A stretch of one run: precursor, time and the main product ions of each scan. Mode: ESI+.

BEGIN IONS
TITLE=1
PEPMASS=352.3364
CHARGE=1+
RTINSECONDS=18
57.068 194
59.031 689
61.009 406
73.046 999
74.044 214
75.025 413
77.040 397
80.085 132
87.059 195
88.077 190
91.057 190
93.039 253
93.050 255
99.061 492
100.058 205
101.080 411
105.075 190
110.108 106
116.096 197
119.091 194
127.090 190
136.058 141
136.965 190
209.007 149
217.195 214
283.277 184
291.151 113
300.818 151
END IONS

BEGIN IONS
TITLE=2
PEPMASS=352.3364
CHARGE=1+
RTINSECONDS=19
55.052 109
58.052 40
59.030 999
59.063 51
61.009 119
61.026 50
71.029 113
73.045 393
73.953 93
75.025 104
77.042 231
91.056 115
158.903 124
208.971 113
210.798 45
218.924 42
272.831 115
298.204 37
END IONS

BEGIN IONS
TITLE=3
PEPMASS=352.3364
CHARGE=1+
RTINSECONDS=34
55.053 109
55.933 100
56.963 166
59.030 999
59.071 41
61.008 105
63.006 105
67.053 101
71.082 104
73.047 206
74.048 205
75.026 101
77.042 100
78.039 113
83.027 109
95.016 107
255.960 31
329.382 37
END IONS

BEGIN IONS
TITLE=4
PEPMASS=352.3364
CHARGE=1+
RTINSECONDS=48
59.030 999
59.052 54
59.065 55
60.032 98
61.009 101
73.047 107
77.041 98
79.038 99
85.047 98
94.039 88
97.044 102
111.113 102
152.062 101
190.852 33
192.885 103
210.799 47
END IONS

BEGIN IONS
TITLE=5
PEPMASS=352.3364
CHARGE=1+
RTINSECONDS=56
59.030 999
59.065 37
61.009 65
73.046 241
74.049 59
75.026 178
77.041 60
83.048 65
84.960 64
99.062 60
226.863 65
END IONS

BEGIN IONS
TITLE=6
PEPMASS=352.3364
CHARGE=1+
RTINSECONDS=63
55.052 70
57.071 106
59.030 999
59.063 38
59.083 35
61.027 106
72.075 49
73.046 283
75.024 217
77.041 221
79.021 109
85.892 87
99.061 117
132.917 107
215.062 46
END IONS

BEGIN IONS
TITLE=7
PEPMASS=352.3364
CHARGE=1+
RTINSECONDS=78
59.031 999
59.063 54
59.081 49
60.035 102
61.957 88
71.084 90
73.046 569
74.050 99
75.025 444
77.041 198
79.022 95
85.095 95
87.062 287
91.056 281
93.035 99
99.061 157
99.114 99
101.960 99
113.078 97
120.144 32
127.092 97
152.045 96
181.027 69
221.222 104
254.231 98
263.820 88
311.308 211
321.037 95
END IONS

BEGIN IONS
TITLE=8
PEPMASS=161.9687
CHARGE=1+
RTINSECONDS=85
56.964 244
58.998 73
60.956 72
70.066 74
81.937 36
82.012 999
82.051 45
83.013 208
100.023 501
100.973 74
101.023 155
106.072 74
107.048 152
118.032 91
120.944 72
136.952 74
138.953 74
END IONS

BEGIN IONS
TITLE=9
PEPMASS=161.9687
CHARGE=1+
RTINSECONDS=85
56.962 999
56.987 42
56.996 43
80.942 505
80.966 34
80.980 52
100.021 374
100.974 372
102.927 71
134.960 237
END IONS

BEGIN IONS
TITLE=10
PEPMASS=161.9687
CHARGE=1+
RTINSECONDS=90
56.964 999
56.996 46
57.013 33
58.960 523
58.997 517
130.918 446
147.091 35
151.973 382
155.002 500
END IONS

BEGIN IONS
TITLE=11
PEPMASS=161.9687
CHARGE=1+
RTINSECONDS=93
56.966 85
62.959 62
81.966 86
82.012 999
82.052 32
83.016 87
84.010 186
84.959 278
98.940 90
100.023 258
102.017 43
102.953 87
118.032 87
119.035 63
135.997 88
138.952 90
143.060 31
156.963 93
END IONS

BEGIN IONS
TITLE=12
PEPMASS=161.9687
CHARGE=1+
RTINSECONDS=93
55.027 161
56.964 999
56.996 58
84.958 197
106.033 66
108.946 178
158.976 61
END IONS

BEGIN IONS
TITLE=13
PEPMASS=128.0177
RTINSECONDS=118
56.050 39
56.964 600
66.018 185
66.987 36
68.981 999
69.017 50
69.983 130
70.977 73
71.950 75
75.943 37
82.012 202
82.980 95
83.016 40
84.009 46
84.042 72
84.081 108
86.992 191
87.967 37
100.024 69
100.952 43
102.019 36
105.001 181
106.006 69
108.020 39
112.919 61
114.956 36
120.032 37
123.011 95
END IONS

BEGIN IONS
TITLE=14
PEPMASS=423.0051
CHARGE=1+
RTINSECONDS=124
84.958 182
98.974 394
124.990 299
126.968 115
140.983 64
143.000 426
155.032 67
158.993 74
168.979 313
177.006 105
178.974 153
179.017 63
180.023 63
181.030 61
182.032 62
186.989 326
187.027 73
211.023 227
212.967 118
213.007 68
230.980 999
231.066 83
231.982 63
287.019 63
328.945 114
362.098 64
404.999 64
417.379 61
END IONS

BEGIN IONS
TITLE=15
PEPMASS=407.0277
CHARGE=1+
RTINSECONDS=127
100.028 271
104.053 260
117.040 250
125.046 262
127.023 361
139.061 271
145.031 438
145.048 311
166.041 248
167.052 745
169.032 999
183.050 257
193.033 671
194.032 250
195.048 728
196.052 510
197.027 397
207.058 248
213.042 271
215.019 282
237.024 271
239.038 853
241.041 439
247.064 281
267.016 298
281.985 261
284.029 254
362.042 256
END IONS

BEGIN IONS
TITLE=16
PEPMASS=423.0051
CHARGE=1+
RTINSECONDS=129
84.958 198
98.974 294
124.990 659
125.993 126
134.997 136
144.978 127
161.010 366
168.978 579
178.977 126
179.020 139
186.989 526
223.010 137
228.998 134
230.978 999
232.003 131
237.003 137
273.026 128
274.964 137
275.007 131
275.038 155
278.996 126
297.986 140
302.951 125
317.014 125
342.995 129
346.077 127
379.909 127
396.078 130
END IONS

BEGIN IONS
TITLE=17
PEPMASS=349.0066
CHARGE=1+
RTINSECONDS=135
56.963 47
73.045 83
84.960 77
91.039 49
124.989 275
125.994 96
126.966 47
127.008 51
138.967 107
143.011 73
150.968 72
156.979 999
158.975 47
161.009 48
174.987 82
186.990 141
193.000 103
206.065 50
207.009 50
208.955 75
213.021 51
220.928 48
225.023 77
234.942 48
249.080 47
272.904 47
276.032 51
331.086 63
END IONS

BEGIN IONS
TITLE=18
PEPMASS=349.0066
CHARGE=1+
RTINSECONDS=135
56.964 999
70.978 101
71.952 107
73.046 103
82.980 104
84.043 110
84.957 293
97.099 110
98.974 319
110.972 250
116.986 104
117.038 101
124.023 100
124.991 311
125.991 99
138.037 110
138.969 385
140.959 100
153.035 99
156.980 280
162.928 99
165.007 101
165.984 102
176.890 110
197.021 103
203.916 101
223.008 196
271.063 100
END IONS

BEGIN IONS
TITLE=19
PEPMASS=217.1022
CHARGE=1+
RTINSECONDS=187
55.053 886
55.075 303
93.056 446
98.042 922
98.082 109
98.106 38
138.896 999
138.948 60
138.988 274
145.064 925
145.116 49
156.906 904
156.968 42
159.861 260
184.858 97
196.788 35
END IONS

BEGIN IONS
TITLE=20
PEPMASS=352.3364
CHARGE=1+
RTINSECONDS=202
53.037 82
55.055 79
59.030 999
59.063 51
61.011 155
73.046 284
75.027 79
77.042 77
95.052 50
163.960 77
168.981 81
191.999 78
192.098 53
192.854 77
END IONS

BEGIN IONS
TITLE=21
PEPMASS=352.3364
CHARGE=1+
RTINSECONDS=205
59.030 999
60.029 103
67.055 104
73.046 545
74.059 109
75.026 440
77.041 322
78.039 92
87.057 104
99.062 231
100.078 105
101.059 108
105.071 141
111.043 109
111.115 210
129.105 98
136.079 104
141.107 108
156.955 116
167.988 110
189.166 104
201.005 104
213.002 95
235.991 107
241.230 104
253.825 108
317.109 90
329.322 213
END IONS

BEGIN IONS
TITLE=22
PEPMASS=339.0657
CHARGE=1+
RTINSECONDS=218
61.977 192
70.064 971
70.091 56
94.961 136
114.943 97
127.930 39
154.976 903
159.012 316
180.887 182
182.034 42
192.851 999
192.888 63
198.118 771
199.176 641
211.016 45
217.056 654
218.079 925
218.158 74
229.747 71
257.060 277
257.245 296
280.353 102
END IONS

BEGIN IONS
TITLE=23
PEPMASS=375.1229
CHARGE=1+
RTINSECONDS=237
56.963 999
57.003 42
66.932 52
71.913 482
71.927 75
99.026 70
103.057 900
103.115 63
109.991 891
110.051 64
139.084 590
139.884 920
139.917 56
139.934 66
149.142 46
219.014 872
219.058 45
238.178 42
243.099 438
243.757 125
276.831 88
296.921 191
354.122 164
359.721 66
359.741 56
360.887 498
372.731 108
372.807 858
END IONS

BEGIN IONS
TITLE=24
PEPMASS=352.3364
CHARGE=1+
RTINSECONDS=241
59.030 999
59.063 46
60.029 54
69.068 87
73.046 709
73.082 35
74.046 97
75.024 60
85.029 78
91.055 161
95.054 80
99.060 79
101.077 78
105.074 81
109.101 78
115.088 69
127.097 86
129.101 80
130.996 83
147.109 55
165.091 78
174.798 50
197.124 80
212.054 79
217.194 70
234.864 80
265.844 81
290.029 84
END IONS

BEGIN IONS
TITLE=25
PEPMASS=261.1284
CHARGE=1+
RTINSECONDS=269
65.022 126
86.951 167
86.990 10
86.999 8
87.099 174
87.866 137
98.973 173
99.000 8
102.946 168
102.989 11
131.035 88
131.051 72
135.853 20
141.067 167
141.115 10
159.113 105
180.967 134
195.939 176
195.978 13
195.999 12
198.975 165
199.037 14
200.937 27
203.798 9
230.107 50
234.913 124
244.865 19
261.128 999
END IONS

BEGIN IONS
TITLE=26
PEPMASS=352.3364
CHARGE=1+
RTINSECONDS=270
59.030 999
59.064 50
60.030 150
69.067 126
73.045 380
77.043 135
79.020 143
87.061 565
88.061 139
89.077 152
91.055 276
93.037 141
99.061 166
101.078 152
105.074 297
106.070 140
111.046 139
113.975 140
127.091 624
136.073 140
171.155 130
182.900 141
185.170 141
192.855 136
235.017 88
235.141 139
260.937 140
261.061 42
END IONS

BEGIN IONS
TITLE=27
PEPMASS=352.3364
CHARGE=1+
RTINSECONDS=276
55.055 421
55.085 39
59.030 999
59.063 53
69.068 97
71.030 137
73.047 255
76.028 132
77.043 128
83.083 126
85.043 90
91.057 131
93.034 255
97.966 135
105.066 118
119.892 41
121.026 136
123.010 132
131.962 137
162.874 129
169.003 138
215.947 34
222.048 143
294.948 31
313.085 50
324.021 32
345.106 33
END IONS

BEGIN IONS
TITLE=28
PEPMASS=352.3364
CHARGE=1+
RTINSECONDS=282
55.052 85
57.071 121
59.032 999
59.053 114
59.064 68
61.009 128
73.046 123
75.024 130
77.042 266
79.019 72
79.065 40
94.992 120
99.060 44
192.852 127
195.999 122
204.978 41
254.904 128
339.911 38
344.168 32
END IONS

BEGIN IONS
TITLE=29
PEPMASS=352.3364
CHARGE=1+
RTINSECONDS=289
59.031 999
59.063 67
61.010 105
71.082 85
73.046 428
75.025 519
81.068 97
85.045 86
87.060 97
88.924 97
99.062 102
101.059 97
105.071 98
113.076 74
127.089 98
128.892 33
133.104 94
173.009 93
219.042 36
224.972 59
228.927 96
231.101 101
247.068 92
249.835 77
259.243 105
269.279 38
282.723 40
335.121 97
END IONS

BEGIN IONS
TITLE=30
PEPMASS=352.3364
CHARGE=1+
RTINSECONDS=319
57.069 169
59.031 332
60.032 164
61.009 169
73.046 999
75.024 172
79.019 155
83.086 166
87.063 168
88.067 168
93.036 168
99.063 441
103.040 245
111.114 163
115.090 168
129.108 182
133.101 126
135.999 164
141.108 168
147.119 165
149.126 70
167.031 171
173.150 116
190.885 174
192.117 143
226.835 175
272.089 170
334.126 143
END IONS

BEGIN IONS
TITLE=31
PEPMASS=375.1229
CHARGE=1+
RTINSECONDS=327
84.043 617
84.078 310
84.958 344
151.042 209
213.066 76
214.234 76
217.965 313
228.022 54
230.067 153
232.088 342
232.134 39
232.150 30
233.152 50
253.022 166
254.981 39
255.891 300
259.120 278
270.977 218
286.175 180
303.212 26
306.823 347
313.123 214
314.125 262
314.317 82
367.973 58
370.091 115
375.124 999
END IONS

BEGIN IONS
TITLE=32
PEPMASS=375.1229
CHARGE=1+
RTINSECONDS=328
70.986 243
73.985 154
84.041 999
90.973 198
101.097 194
109.992 900
110.037 87
110.051 118
115.076 920
123.042 893
123.086 93
152.992 87
173.800 94
201.931 891
207.849 248
208.846 724
208.880 98
240.993 160
280.044 184
294.798 154
298.764 180
312.306 918
315.796 250
END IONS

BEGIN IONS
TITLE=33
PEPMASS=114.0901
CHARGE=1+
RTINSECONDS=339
51.938 158
55.933 221
55.984 167
56.942 948
56.965 999
57.933 991
59.929 903
69.070 944
69.104 68
70.064 911
70.100 87
71.082 940
72.937 806
73.008 193
73.025 86
77.876 59
78.995 703
79.096 77
80.054 888
86.058 806
87.933 230
88.981 900
89.021 87
98.981 393
114.088 893
END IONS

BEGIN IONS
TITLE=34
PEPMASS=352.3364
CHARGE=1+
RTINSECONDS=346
55.054 184
56.964 89
59.031 999
59.063 68
59.075 54
60.029 90
61.009 93
73.047 184
75.025 100
79.019 38
81.068 32
83.051 89
96.006 52
98.063 51
109.068 97
112.919 95
123.040 100
146.866 100
169.874 46
184.922 89
274.852 90
342.757 90
END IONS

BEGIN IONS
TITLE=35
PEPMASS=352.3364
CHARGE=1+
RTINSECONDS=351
55.052 76
57.068 83
59.030 587
59.046 146
73.047 999
73.082 69
75.026 229
85.042 37
87.061 345
91.057 76
95.084 78
99.059 101
103.037 84
103.055 82
105.071 79
123.079 77
127.092 79
174.154 61
186.019 77
199.186 76
227.213 77
231.069 52
233.179 65
259.243 83
272.827 51
292.151 78
329.321 46
338.157 45
END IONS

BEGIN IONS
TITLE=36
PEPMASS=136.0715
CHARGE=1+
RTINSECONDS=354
50.016 976
50.055 115
52.939 999
52.970 83
55.932 226
65.086 742
72.936 971
72.981 49
114.891 249
122.901 245
END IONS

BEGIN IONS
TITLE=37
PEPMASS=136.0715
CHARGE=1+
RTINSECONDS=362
55.932 231
56.966 944
56.995 129
57.016 46
65.036 759
65.058 33
78.985 949
79.020 129
92.021 836
105.009 131
118.919 999
118.968 49
END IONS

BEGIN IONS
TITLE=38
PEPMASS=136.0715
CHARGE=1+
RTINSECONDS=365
55.054 214
55.935 528
55.967 42
56.964 555
71.928 208
72.936 999
72.960 55
72.972 44
81.071 207
81.936 441
94.063 208
109.067 227
118.919 410
120.040 193
121.025 139
END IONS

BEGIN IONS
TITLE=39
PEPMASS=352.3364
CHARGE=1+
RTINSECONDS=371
56.057 83
57.070 184
59.030 999
59.063 56
60.035 168
61.010 89
61.026 125
73.046 265
75.026 84
77.041 141
79.053 51
83.084 87
86.047 85
98.976 85
99.063 97
103.035 82
112.085 83
120.053 67
120.078 65
136.899 84
139.180 80
153.002 84
210.826 85
220.073 83
260.738 66
261.022 36
END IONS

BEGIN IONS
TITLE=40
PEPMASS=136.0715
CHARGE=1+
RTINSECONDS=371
55.052 73
55.934 243
56.965 399
56.985 47
56.996 47
57.933 200
67.052 90
67.962 31
68.996 200
71.950 123
72.936 999
72.972 40
77.039 203
77.061 43
77.096 50
78.986 203
81.034 206
92.057 226
107.011 211
119.033 200
121.064 222
END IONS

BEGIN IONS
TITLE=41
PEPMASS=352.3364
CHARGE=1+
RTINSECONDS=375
55.053 158
57.068 273
59.030 999
59.063 44
60.033 167
61.008 154
69.068 58
73.047 608
73.082 47
74.045 87
75.025 167
83.083 152
91.057 312
99.063 322
99.090 40
99.103 32
127.052 124
136.893 70
136.946 120
142.911 37
151.019 63
172.028 171
192.849 78
198.015 173
198.923 152
250.919 48
321.785 50
END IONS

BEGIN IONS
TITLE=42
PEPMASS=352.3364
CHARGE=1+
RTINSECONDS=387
59.030 999
59.063 47
60.029 97
61.009 96
61.027 106
71.026 96
71.084 167
73.044 65
77.040 98
95.016 107
109.026 69
111.966 96
162.969 48
172.867 33
318.061 72
END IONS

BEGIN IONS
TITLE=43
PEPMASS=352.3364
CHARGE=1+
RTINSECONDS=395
58.072 112
58.975 51
59.030 999
59.063 51
60.030 112
61.008 111
73.047 254
74.045 108
75.024 104
77.039 42
195.090 109
272.831 120
348.913 37
END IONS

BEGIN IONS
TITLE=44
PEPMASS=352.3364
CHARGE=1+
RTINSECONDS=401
55.017 85
58.072 87
59.030 999
59.063 60
70.027 94
71.086 88
73.046 155
74.928 82
75.024 186
77.041 161
79.020 89
82.924 39
84.958 89
85.045 94
91.060 95
100.058 85
115.092 84
123.079 84
136.986 84
153.082 42
170.115 37
192.851 71
243.053 54
260.736 41
272.829 64
END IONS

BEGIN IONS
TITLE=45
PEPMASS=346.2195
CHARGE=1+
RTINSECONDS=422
60.042 67
81.068 51
83.083 55
85.027 67
102.091 999
102.134 43
123.113 110
124.117 68
145.048 71
146.132 61
150.968 61
165.858 65
168.991 44
174.872 68
190.895 31
231.093 52
238.911 46
249.982 69
256.093 66
286.088 44
303.221 67
346.219 210
END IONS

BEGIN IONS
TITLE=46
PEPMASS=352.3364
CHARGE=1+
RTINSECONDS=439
59.030 999
59.064 35
60.030 86
69.072 84
73.046 169
77.040 446
93.035 88
95.053 84
98.983 83
121.086 91
178.902 85
216.879 64
239.115 67
END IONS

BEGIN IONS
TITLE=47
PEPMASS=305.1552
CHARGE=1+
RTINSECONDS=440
118.015 28
153.939 17
171.073 97
171.134 6
173.865 21
173.891 99
173.928 11
173.947 8
174.884 29
177.129 19
180.102 100
180.141 9
180.158 8
190.035 100
190.112 5
214.871 97
227.241 33
227.829 100
227.870 8
227.891 12
231.082 108
231.145 9
232.245 6
247.123 43
250.177 100
256.916 6
280.181 46
305.155 999
END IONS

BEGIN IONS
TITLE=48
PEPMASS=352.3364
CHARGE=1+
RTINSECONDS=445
55.057 178
59.030 999
59.064 33
60.029 88
61.010 198
62.990 177
68.058 182
69.073 176
73.045 568
73.069 46
73.083 33
77.042 191
78.998 195
81.071 177
81.096 37
83.084 175
85.043 81
91.057 198
94.103 48
96.050 171
126.059 127
144.906 118
175.002 97
208.824 70
306.751 106
END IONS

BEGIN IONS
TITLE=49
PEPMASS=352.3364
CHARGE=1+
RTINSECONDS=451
59.030 999
59.065 31
60.033 73
61.011 105
72.055 102
73.047 575
73.083 34
75.025 276
75.040 144
87.874 46
93.034 60
97.101 317
99.061 225
111.114 59
127.090 306
133.103 105
178.080 74
215.790 81
245.018 42
254.044 103
274.868 114
307.056 33
334.792 95
END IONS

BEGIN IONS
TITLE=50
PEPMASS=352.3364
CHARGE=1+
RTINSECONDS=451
57.014 61
57.069 65
59.030 999
59.063 49
60.033 121
60.051 68
61.009 64
73.044 69
75.026 125
75.040 89
77.040 241
81.031 51
93.037 62
136.990 63
170.013 69
183.086 58
254.849 44
END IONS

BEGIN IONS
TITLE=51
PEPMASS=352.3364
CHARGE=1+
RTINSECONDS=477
55.054 174
59.031 999
59.063 58
69.068 234
71.031 125
71.966 36
73.045 305
75.023 96
83.086 113
87.059 78
146.997 66
153.953 119
177.084 64
273.754 115
279.329 46
286.068 46
308.055 48
312.377 43
END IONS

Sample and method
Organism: Brachypodium distachyon
Instrument: 6520 Quadrupole Time-of-Flight LC/MS
Preparation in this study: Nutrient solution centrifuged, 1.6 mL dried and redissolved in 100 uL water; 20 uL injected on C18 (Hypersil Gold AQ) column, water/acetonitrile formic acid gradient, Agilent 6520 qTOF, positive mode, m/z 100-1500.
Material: plant growth solution
Strain: Bd21 and SBW25
Data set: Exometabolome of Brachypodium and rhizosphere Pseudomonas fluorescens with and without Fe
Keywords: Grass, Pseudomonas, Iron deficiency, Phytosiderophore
